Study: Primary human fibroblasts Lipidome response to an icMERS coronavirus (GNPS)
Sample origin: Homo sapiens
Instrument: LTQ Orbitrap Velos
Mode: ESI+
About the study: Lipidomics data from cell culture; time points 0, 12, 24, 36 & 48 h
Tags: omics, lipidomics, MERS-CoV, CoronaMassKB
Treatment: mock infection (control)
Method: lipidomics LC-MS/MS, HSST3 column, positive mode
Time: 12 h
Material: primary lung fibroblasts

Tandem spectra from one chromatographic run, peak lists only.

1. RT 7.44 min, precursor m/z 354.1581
|mass|I(rel)|
|---:|---:|
|222.207|10|
|251.162|6|
|265.223|10|
|270.119|10|
|271.078|11|
|277.242|8|
|278.214|9|
|280.137|23|
|293.234|5|
|294.141|13|
|295.198|10|
|296.227|13|
|309.271|8|
|318.193|13|
|322.223|16|
|335.238|22|
|336.304|100|
|337.192|39|

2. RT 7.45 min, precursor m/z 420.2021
|mass|I(rel)|
|---:|---:|
|99.044|4|
|101.060|27|
|113.059|5|
|123.116|11|
|149.059|4|
|163.075|9|
|220.132|33|
|292.201|100|
|318.180|24|
|318.221|5|
|336.191|20|
|346.247|16|
|373.234|11|
|374.242|87|
|375.247|14|
|388.257|14|
|389.261|12|
|402.233|12|

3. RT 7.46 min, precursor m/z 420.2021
|mass|I(rel)|
|---:|---:|
|157.134|5|
|220.070|9|
|283.134|10|
|292.186|55|
|302.224|5|
|318.263|15|
|320.262|5|
|336.193|10|
|360.312|8|
|362.289|9|
|369.316|6|
|374.257|25|
|375.276|10|
|385.256|15|
|388.243|22|
|389.388|5|
|402.338|42|
|403.226|100|

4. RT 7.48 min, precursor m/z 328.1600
|mass|I(rel)|
|---:|---:|
|154.154|6|
|179.122|12|
|212.209|7|
|230.198|10|
|245.144|45|
|252.121|9|
|255.211|6|
|256.107|12|
|265.228|9|
|268.288|5|
|272.244|8|
|282.226|6|
|283.251|7|
|284.236|8|
|293.195|11|
|296.202|8|
|310.210|75|
|311.175|100|

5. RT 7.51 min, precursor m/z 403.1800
|mass|I(rel)|
|---:|---:|
|121.108|6|
|197.169|7|
|255.140|7|
|265.166|7|
|267.117|11|
|283.134|21|
|327.173|9|
|329.257|19|
|343.190|12|
|345.247|11|
|347.238|8|
|358.250|6|
|367.374|9|
|368.360|7|
|371.185|18|
|384.285|11|
|385.216|100|
|386.161|74|

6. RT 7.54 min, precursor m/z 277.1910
|mass|I(rel)|
|---:|---:|
|123.030|6|
|148.985|21|
|155.121|5|
|163.078|4|
|177.155|3|
|181.130|5|
|189.118|4|
|203.068|20|
|205.119|11|
|217.119|17|
|219.115|12|
|221.051|14|
|231.203|15|
|235.230|11|
|241.154|11|
|245.102|9|
|249.205|10|
|259.141|100|

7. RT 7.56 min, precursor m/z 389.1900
|mass|I(rel)|
|---:|---:|
|105.061|76|
|106.050|47|
|107.076|9|
|119.110|7|
|127.085|18|
|128.068|9|
|235.099|7|
|263.110|7|
|264.182|14|
|265.092|21|
|266.080|9|
|267.189|9|
|281.203|10|
|282.100|39|
|283.175|50|
|333.207|100|
|370.291|7|
|371.251|28|

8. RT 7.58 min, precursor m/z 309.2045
|mass|I(rel)|
|---:|---:|
|123.049|6|
|137.120|4|
|183.099|4|
|195.185|5|
|207.188|5|
|233.236|5|
|235.219|7|
|237.229|4|
|239.192|5|
|245.185|5|
|249.186|5|
|251.206|13|
|253.168|5|
|263.303|9|
|273.209|11|
|277.265|18|
|291.218|100|
|292.210|5|

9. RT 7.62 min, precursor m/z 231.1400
|mass|I(rel)|
|---:|---:|
|109.073|29|
|133.002|3|
|135.047|38|
|147.136|3|
|149.066|28|
|159.135|9|
|161.129|8|
|171.191|5|
|173.136|13|
|175.058|84|
|185.191|8|
|187.059|37|
|189.092|71|
|201.229|7|
|203.117|100|
|213.102|50|
|231.142|30|

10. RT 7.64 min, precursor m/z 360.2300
|mass|I(rel)|
|---:|---:|
|276.211|4|
|277.095|29|
|278.103|3|
|286.159|4|
|297.210|3|
|303.203|9|
|304.164|6|
|315.175|5|
|325.296|8|
|328.115|6|
|342.236|100|
|343.160|38|

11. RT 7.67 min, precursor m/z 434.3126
|mass|I(rel)|
|---:|---:|
|98.984|11|
|99.044|3|
|105.070|37|
|106.073|21|
|107.076|3|
|115.075|33|
|121.065|11|
|122.068|6|
|143.070|10|
|292.201|41|
|374.243|5|
|376.258|100|
|392.252|4|
|434.312|46|

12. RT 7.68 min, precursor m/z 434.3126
|mass|I(rel)|
|---:|---:|
|123.126|4|
|292.216|22|
|350.312|4|
|371.336|4|
|374.276|4|
|376.332|71|
|388.275|22|
|389.259|100|
|390.233|3|
|392.358|43|
|399.348|3|
|402.277|6|
|416.408|22|
|417.236|17|

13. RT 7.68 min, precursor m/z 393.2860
|mass|I(rel)|
|---:|---:|
|121.089|7|
|123.079|8|
|123.116|9|
|162.128|11|
|164.106|19|
|165.088|9|
|195.098|9|
|204.137|14|
|207.112|10|
|222.149|17|
|242.143|9|
|278.178|8|
|292.165|16|
|308.196|97|
|310.175|70|
|324.223|7|
|376.221|28|
|377.261|100|

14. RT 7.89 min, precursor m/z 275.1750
|mass|I(rel)|
|---:|---:|
|137.087|4|
|149.065|13|
|153.116|8|
|189.081|4|
|201.147|5|
|205.172|4|
|215.128|14|
|217.150|15|
|218.220|6|
|219.100|100|
|229.234|10|
|231.054|4|
|233.167|11|
|239.244|4|
|243.180|8|
|247.157|24|
|257.151|55|
|258.152|5|

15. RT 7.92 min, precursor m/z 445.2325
|mass|I(rel)|
|---:|---:|
|255.221|7|
|311.215|6|
|313.176|4|
|341.040|6|
|369.237|5|
|371.254|3|
|377.402|5|
|387.322|4|
|413.270|14|
|426.450|5|
|427.368|32|
|429.085|100|

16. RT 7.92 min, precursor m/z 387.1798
|mass|I(rel)|
|---:|---:|
|97.074|4|
|105.077|100|
|119.024|7|
|127.027|20|
|145.016|6|
|233.065|8|
|245.100|7|
|263.100|27|
|265.128|17|
|281.115|74|
|369.220|8|

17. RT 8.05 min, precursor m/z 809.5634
|mass|I(rel)|
|---:|---:|
|376.341|32|
|414.324|20|
|416.223|31|
|434.284|100|
|447.378|16|
|545.381|17|
|624.614|50|
|661.391|16|
|663.599|27|
|679.370|19|
|711.645|19|
|722.737|28|
|748.828|18|
|765.725|27|
|777.507|46|
|791.570|61|
|792.362|28|
|793.157|16|

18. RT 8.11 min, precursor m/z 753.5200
|mass|I(rel)|
|---:|---:|
|199.045|5|
|246.765|6|
|275.336|6|
|276.127|6|
|331.770|6|
|376.258|61|
|377.262|100|
|378.265|68|
|720.944|6|

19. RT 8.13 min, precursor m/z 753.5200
|mass|I(rel)|
|---:|---:|
|376.301|59|
|377.265|100|
|378.268|57|

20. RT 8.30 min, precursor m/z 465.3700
|mass|I(rel)|
|---:|---:|
|279.224|5|
|291.270|5|
|352.390|5|
|359.435|5|
|375.230|5|
|376.361|71|
|377.315|45|
|378.369|100|
|391.069|9|
|392.363|6|
|405.316|15|
|407.352|12|
|419.408|9|
|421.053|9|
|433.278|5|
|446.799|10|
|447.437|31|
|448.411|7|

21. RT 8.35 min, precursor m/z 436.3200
|mass|I(rel)|
|---:|---:|
|376.347|24|
|377.336|100|
|378.349|8|
|418.365|3|
|419.362|19|

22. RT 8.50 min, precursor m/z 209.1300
|mass|I(rel)|
|---:|---:|
|108.106|4|
|111.098|4|
|125.095|14|
|126.046|79|
|135.093|15|
|139.155|8|
|149.124|15|
|151.138|7|
|153.091|7|
|167.111|8|
|173.183|6|
|180.168|5|
|181.182|16|
|190.088|6|
|191.130|100|
|192.079|12|

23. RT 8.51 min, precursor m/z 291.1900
|mass|I(rel)|
|---:|---:|
|149.172|18|
|163.130|9|
|169.170|11|
|177.154|8|
|209.115|100|
|217.229|10|
|218.192|14|
|231.174|12|
|233.170|13|
|235.172|12|
|245.210|22|
|249.251|11|
|255.237|19|
|263.229|15|
|272.141|8|
|273.176|96|
|274.180|64|
|275.225|11|

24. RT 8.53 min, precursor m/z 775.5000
|mass|I(rel)|
|---:|---:|
|171.137|5|
|398.240|62|
|399.244|100|
|400.246|58|

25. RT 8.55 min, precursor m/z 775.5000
|mass|I(rel)|
|---:|---:|
|398.309|57|
|399.287|100|
|400.285|59|
|758.644|3|

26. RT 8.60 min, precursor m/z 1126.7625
|mass|I(rel)|
|---:|---:|
|393.393|8|
|447.455|8|
|477.379|7|
|507.689|13|
|551.523|9|
|676.752|10|
|727.232|16|
|862.726|15|
|936.626|17|
|940.852|11|
|952.542|30|
|963.838|10|
|994.766|7|
|1010.609|10|
|1039.615|14|
|1091.295|8|
|1108.605|23|
|1109.937|100|

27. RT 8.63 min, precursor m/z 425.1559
|mass|I(rel)|
|---:|---:|
|165.158|10|
|216.189|9|
|235.156|27|
|237.198|10|
|307.306|12|
|323.193|9|
|325.288|9|
|337.319|12|
|341.185|49|
|351.309|19|
|365.293|24|
|378.362|16|
|379.306|72|
|380.350|17|
|389.341|15|
|393.260|15|
|407.341|100|
|408.440|22|

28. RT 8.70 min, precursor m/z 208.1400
|mass|I(rel)|
|---:|---:|
|123.091|4|
|124.148|9|
|148.168|15|
|151.100|7|
|153.184|8|
|161.158|4|
|165.180|23|
|166.105|17|
|166.922|5|
|173.200|13|
|180.227|100|
|196.790|4|

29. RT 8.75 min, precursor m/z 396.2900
|mass|I(rel)|
|---:|---:|
|92.876|9|
|101.059|14|
|104.956|10|
|106.883|10|
|107.018|11|
|107.049|12|
|119.049|54|
|120.052|26|
|134.882|10|
|149.059|11|
|219.826|9|
|269.808|10|
|302.166|12|
|378.263|14|
|379.266|100|

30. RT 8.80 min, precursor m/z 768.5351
|mass|I(rel)|
|---:|---:|
|277.994|4|
|309.286|6|
|393.333|100|
|572.457|6|
|581.115|9|
|595.413|6|
|617.584|35|
|620.657|6|
|667.318|7|
|716.267|5|
|733.346|17|
|750.408|18|
|751.579|73|

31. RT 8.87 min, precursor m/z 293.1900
|mass|I(rel)|
|---:|---:|
|209.075|21|
|210.122|8|
|251.185|1|
|274.249|1|
|275.199|11|
|293.191|100|

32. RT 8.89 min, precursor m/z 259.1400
|mass|I(rel)|
|---:|---:|
|149.129|6|
|199.245|4|
|201.187|9|
|203.079|68|
|213.271|4|
|215.153|11|
|217.100|100|
|218.001|4|
|226.230|20|
|227.270|23|
|231.156|16|
|240.274|5|
|241.175|27|
|242.179|14|

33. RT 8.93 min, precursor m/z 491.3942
|mass|I(rel)|
|---:|---:|
|116.088|100|
|376.270|85|
|415.429|3|
|431.306|9|
|433.362|10|
|447.468|6|
|459.295|7|
|473.365|24|
|474.343|8|
|480.039|4|
|482.848|7|

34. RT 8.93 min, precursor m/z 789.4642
|mass|I(rel)|
|---:|---:|
|103.039|8|
|133.085|4|
|171.137|15|
|172.141|5|
|414.205|100|
|432.214|17|
|604.536|19|
|789.458|6|

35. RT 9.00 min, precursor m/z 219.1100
|mass|I(rel)|
|---:|---:|
|119.137|3|
|123.099|4|
|135.100|26|
|149.167|12|
|159.137|15|
|163.170|7|
|173.102|6|
|177.124|15|
|178.037|7|
|191.125|100|
|192.105|80|
|201.249|61|
|210.056|3|

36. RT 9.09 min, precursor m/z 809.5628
|mass|I(rel)|
|---:|---:|
|433.185|18|
|434.263|48|
|624.747|23|
|694.369|17|
|697.612|18|
|705.564|28|
|707.437|18|
|719.562|18|
|722.507|29|
|749.562|38|
|751.555|29|
|769.337|19|
|771.781|22|
|776.526|22|
|777.582|40|
|791.603|100|
|792.834|42|
|801.014|29|

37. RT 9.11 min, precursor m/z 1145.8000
|mass|I(rel)|
|---:|---:|
|343.137|21|
|460.159|18|
|542.034|21|
|605.400|19|
|769.703|23|
|797.812|19|
|855.597|37|
|888.260|57|
|901.577|37|
|919.561|26|
|936.313|47|
|1021.235|16|
|1038.902|27|
|1046.857|26|
|1058.675|44|
|1107.811|82|
|1109.103|21|
|1128.430|100|

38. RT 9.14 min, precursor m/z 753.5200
|mass|I(rel)|
|---:|---:|
|376.332|68|
|377.300|100|
|378.394|70|
|693.529|3|
|695.472|3|
|721.465|5|
|735.558|7|
|753.509|15|

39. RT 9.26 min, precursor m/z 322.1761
|mass|I(rel)|
|---:|---:|
|180.223|6|
|220.122|14|
|238.209|7|
|250.266|21|
|261.150|5|
|263.183|6|
|264.201|7|
|266.234|21|
|276.300|6|
|280.282|11|
|286.149|14|
|290.304|59|
|291.244|6|
|292.215|5|
|294.287|8|
|303.368|22|
|304.213|100|
|305.212|28|

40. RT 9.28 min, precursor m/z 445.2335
|mass|I(rel)|
|---:|---:|
|341.161|6|
|371.265|6|
|385.338|5|
|387.250|4|
|413.240|7|
|427.323|21|
|428.280|7|
|429.149|100|

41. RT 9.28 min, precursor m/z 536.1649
|mass|I(rel)|
|---:|---:|
|147.065|3|
|149.044|66|
|167.055|19|
|221.083|11|
|223.063|9|
|225.042|8|
|239.094|7|
|281.050|60|
|299.061|100|
|326.965|7|
|341.017|7|
|344.975|33|
|355.068|3|
|359.027|15|
|415.035|20|

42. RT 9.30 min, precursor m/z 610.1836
|mass|I(rel)|
|---:|---:|
|149.044|16|
|167.055|5|
|221.083|25|
|239.094|15|
|281.050|13|
|285.009|27|
|299.061|21|
|344.975|5|
|355.069|100|
|400.984|11|
|415.035|9|
|418.994|7|

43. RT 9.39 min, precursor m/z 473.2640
|mass|I(rel)|
|---:|---:|
|253.230|26|
|265.163|29|
|281.286|13|
|283.149|22|
|341.299|13|
|371.249|39|
|372.266|95|
|373.240|19|
|387.305|13|
|413.245|27|
|414.310|15|
|415.388|33|
|417.301|16|
|427.372|16|
|428.468|15|
|441.356|56|
|455.334|100|
|456.331|47|

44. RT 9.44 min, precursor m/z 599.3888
|mass|I(rel)|
|---:|---:|
|159.071|3|
|216.112|59|
|298.225|81|
|302.235|33|
|385.316|73|
|416.313|48|
|424.430|5|
|467.429|100|
|538.455|7|
|539.407|4|
|541.376|3|
|567.424|5|
|581.527|7|

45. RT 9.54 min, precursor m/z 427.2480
|mass|I(rel)|
|---:|---:|
|101.059|4|
|111.044|11|
|119.049|8|
|123.041|7|
|123.117|6|
|129.054|8|
|168.138|12|
|181.083|6|
|185.116|5|
|202.106|11|
|203.127|6|
|235.130|5|
|307.185|5|
|335.181|7|
|342.156|5|
|343.159|14|
|353.193|7|
|410.219|100|

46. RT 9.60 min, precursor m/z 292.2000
|mass|I(rel)|
|---:|---:|
|166.152|6|
|189.102|6|
|190.138|9|
|192.244|6|
|209.144|27|
|218.154|11|
|221.197|7|
|222.212|7|
|228.223|9|
|233.230|16|
|236.258|12|
|246.232|24|
|257.238|6|
|260.286|7|
|264.234|17|
|273.300|8|
|274.235|100|
|275.203|68|

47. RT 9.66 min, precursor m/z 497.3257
|mass|I(rel)|
|---:|---:|
|116.107|11|
|119.049|10|
|121.139|5|
|123.041|12|
|123.080|11|
|181.083|8|
|195.099|17|
|253.137|7|
|267.122|8|
|278.734|5|
|297.232|6|
|309.170|9|
|318.683|5|
|361.151|7|
|365.272|9|
|410.219|100|
|460.734|7|
|465.251|6|

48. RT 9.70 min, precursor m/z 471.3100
|mass|I(rel)|
|---:|---:|
|184.161|4|
|302.191|7|
|331.217|16|
|371.235|100|
|372.194|5|
|411.366|3|
|412.308|5|
|415.278|5|
|424.345|15|
|439.327|4|
|453.356|8|
|454.332|5|

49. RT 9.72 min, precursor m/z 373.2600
|mass|I(rel)|
|---:|---:|
|271.159|4|
|289.299|3|
|299.236|3|
|313.208|6|
|316.227|3|
|317.214|20|
|327.308|7|
|328.346|4|
|341.272|5|
|355.246|61|
|356.181|100|
|357.105|6|
|359.328|5|

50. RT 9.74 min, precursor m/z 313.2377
|mass|I(rel)|
|---:|---:|
|99.065|32|
|149.147|4|
|155.171|8|
|171.160|16|
|183.167|4|
|191.086|11|
|207.190|17|
|213.171|5|
|225.201|41|
|253.250|16|
|255.223|5|
|257.210|4|
|267.277|25|
|277.264|24|
|281.286|8|
|283.238|7|
|295.261|100|
|296.133|12|

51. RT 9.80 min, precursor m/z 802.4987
|mass|I(rel)|
|---:|---:|
|613.566|18|
|617.650|100|
|672.543|18|
|696.322|15|
|698.074|13|
|715.505|12|
|717.442|20|
|723.464|15|
|743.553|15|
|753.461|17|
|758.620|15|
|762.534|16|
|766.651|17|
|767.519|12|
|770.603|44|
|771.576|13|
|784.474|61|
|785.342|25|

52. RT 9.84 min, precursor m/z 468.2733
|mass|I(rel)|
|---:|---:|
|321.216|10|
|338.130|8|
|362.298|8|
|384.274|9|
|393.359|11|
|394.381|8|
|407.323|11|
|408.345|19|
|409.279|17|
|410.288|71|
|411.374|13|
|423.243|10|
|424.308|9|
|433.355|10|
|436.348|17|
|450.209|100|
|451.293|88|
|459.834|15|

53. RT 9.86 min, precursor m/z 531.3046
|mass|I(rel)|
|---:|---:|
|376.343|82|
|387.215|30|
|391.466|31|
|419.397|16|
|429.353|15|
|430.433|34|
|455.426|21|
|457.429|25|
|471.347|51|
|473.353|33|
|487.349|23|
|495.378|25|
|496.416|18|
|499.362|66|
|512.785|20|
|513.426|100|
|514.430|28|
|522.903|18|

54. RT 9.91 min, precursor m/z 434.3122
|mass|I(rel)|
|---:|---:|
|98.984|5|
|115.075|33|
|123.117|6|
|129.091|27|
|249.158|10|
|302.176|3|
|334.201|4|
|334.726|18|
|350.243|54|
|376.258|100|
|416.288|68|
|416.943|3|
|434.313|46|

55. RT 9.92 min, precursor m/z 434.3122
|mass|I(rel)|
|---:|---:|
|323.075|4|
|334.753|11|
|357.263|4|
|376.238|36|
|384.915|5|
|402.401|4|
|416.337|100|
|417.286|53|

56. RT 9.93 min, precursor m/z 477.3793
|mass|I(rel)|
|---:|---:|
|102.101|100|
|209.111|90|
|309.283|6|
|364.342|12|
|365.379|3|
|376.322|21|
|377.304|4|
|390.342|17|
|417.232|3|
|419.482|3|
|445.319|5|
|459.378|16|
|460.356|11|

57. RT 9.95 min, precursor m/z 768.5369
|mass|I(rel)|
|---:|---:|
|393.399|20|
|397.324|18|
|485.203|28|
|627.641|24|
|637.734|19|
|653.831|25|
|670.331|20|
|683.691|16|
|715.570|22|
|719.444|16|
|724.577|30|
|728.285|35|
|732.526|18|
|733.563|21|
|736.565|34|
|737.302|24|
|750.671|70|
|751.538|100|

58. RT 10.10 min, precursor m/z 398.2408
|mass|I(rel)|
|---:|---:|
|212.158|6|
|269.158|5|
|297.241|5|
|323.285|7|
|324.265|7|
|325.207|6|
|335.306|11|
|338.279|12|
|339.266|6|
|340.142|17|
|353.198|46|
|354.234|7|
|356.296|6|
|362.394|15|
|363.232|26|
|366.300|31|
|380.307|100|
|381.228|96|

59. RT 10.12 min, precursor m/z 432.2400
|mass|I(rel)|
|---:|---:|
|209.013|3|
|210.979|3|
|267.206|4|
|319.086|4|
|319.961|5|
|320.985|29|
|321.972|8|
|323.041|25|
|330.230|5|
|348.377|3|
|369.292|4|
|386.316|3|
|387.246|100|
|397.223|6|
|414.346|25|
|415.280|45|

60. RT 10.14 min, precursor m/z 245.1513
|mass|I(rel)|
|---:|---:|
|123.132|37|
|124.091|7|
|135.175|12|
|149.141|28|
|151.185|9|
|157.156|15|
|175.220|52|
|177.192|10|
|187.232|52|
|189.162|51|
|199.190|38|
|201.248|50|
|203.203|100|
|209.211|11|
|213.222|9|
|216.199|10|
|217.166|85|
|217.945|10|

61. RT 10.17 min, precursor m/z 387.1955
|mass|I(rel)|
|---:|---:|
|105.070|28|
|175.015|12|
|231.077|7|
|275.067|9|
|331.130|100|
|387.192|11|

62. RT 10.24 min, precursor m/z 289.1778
|mass|I(rel)|
|---:|---:|
|135.080|3|
|149.059|14|
|229.158|2|
|243.135|3|
|243.174|4|
|259.166|70|
|271.168|5|
|271.204|3|
|289.177|100|

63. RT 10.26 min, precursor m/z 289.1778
|mass|I(rel)|
|---:|---:|
|148.991|15|
|165.153|6|
|167.101|5|
|191.199|4|
|215.154|6|
|219.164|6|
|229.145|11|
|231.183|10|
|233.150|14|
|243.213|14|
|245.154|8|
|247.190|5|
|253.161|7|
|257.167|5|
|259.176|74|
|261.193|17|
|271.146|100|
|272.216|9|

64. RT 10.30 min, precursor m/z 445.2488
|mass|I(rel)|
|---:|---:|
|341.025|5|
|371.316|4|
|385.284|4|
|387.388|4|
|413.404|4|
|427.352|17|
|428.354|11|
|429.167|100|
|429.970|3|

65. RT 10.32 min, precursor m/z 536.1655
|mass|I(rel)|
|---:|---:|
|147.065|3|
|149.044|50|
|167.055|14|
|221.084|10|
|223.063|10|
|225.042|3|
|239.094|8|
|281.050|60|
|299.061|100|
|326.964|5|
|341.017|8|
|344.975|22|
|359.028|16|
|415.035|46|

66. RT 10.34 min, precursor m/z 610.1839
|mass|I(rel)|
|---:|---:|
|149.044|17|
|167.055|5|
|221.083|24|
|239.094|15|
|266.998|4|
|281.050|12|
|285.009|27|
|299.061|22|
|344.975|4|
|355.069|100|
|400.983|11|
|415.035|10|
|418.994|7|

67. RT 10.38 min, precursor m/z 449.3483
|mass|I(rel)|
|---:|---:|
|376.291|100|
|389.363|5|
|391.331|5|
|393.248|7|
|404.275|23|
|417.187|4|
|431.287|22|
|432.216|6|
|433.201|4|

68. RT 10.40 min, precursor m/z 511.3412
|mass|I(rel)|
|---:|---:|
|339.298|12|
|365.266|10|
|381.351|11|
|395.422|14|
|423.460|11|
|435.332|13|
|437.302|12|
|451.302|45|
|453.487|81|
|467.363|9|
|469.308|9|
|475.302|10|
|476.216|10|
|479.334|56|
|481.351|13|
|493.356|100|
|494.383|30|
|503.024|10|

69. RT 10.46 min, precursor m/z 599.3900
|mass|I(rel)|
|---:|---:|
|159.033|4|
|184.204|48|
|216.092|55|
|298.186|100|
|302.174|22|
|385.347|22|
|459.409|9|
|467.398|33|
|499.347|79|
|542.992|8|
|567.394|4|
|581.392|4|

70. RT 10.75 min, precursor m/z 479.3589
|mass|I(rel)|
|---:|---:|
|376.396|3|
|392.329|100|
|423.209|38|
|447.287|8|
|461.372|11|

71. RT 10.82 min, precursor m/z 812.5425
|mass|I(rel)|
|---:|---:|
|207.950|28|
|605.639|32|
|627.620|100|
|714.706|20|
|725.563|31|
|794.660|5|
|812.547|6|

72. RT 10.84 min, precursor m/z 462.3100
|mass|I(rel)|
|---:|---:|
|387.279|5|
|402.229|4|
|404.327|4|
|405.305|4|
|407.221|7|
|427.313|4|
|430.313|4|
|445.026|100|
|454.136|3|

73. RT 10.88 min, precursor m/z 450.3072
|mass|I(rel)|
|---:|---:|
|106.888|37|
|123.117|49|
|126.833|42|
|140.107|52|
|140.143|79|
|181.091|28|
|193.082|45|
|209.112|29|
|308.200|76|
|339.206|29|
|352.212|33|
|375.247|40|
|389.304|45|
|392.254|100|
|393.255|76|
|442.388|30|
|446.520|33|

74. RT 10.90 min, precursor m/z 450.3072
|mass|I(rel)|
|---:|---:|
|377.344|4|
|391.226|7|
|392.285|100|
|393.277|56|
|433.397|14|
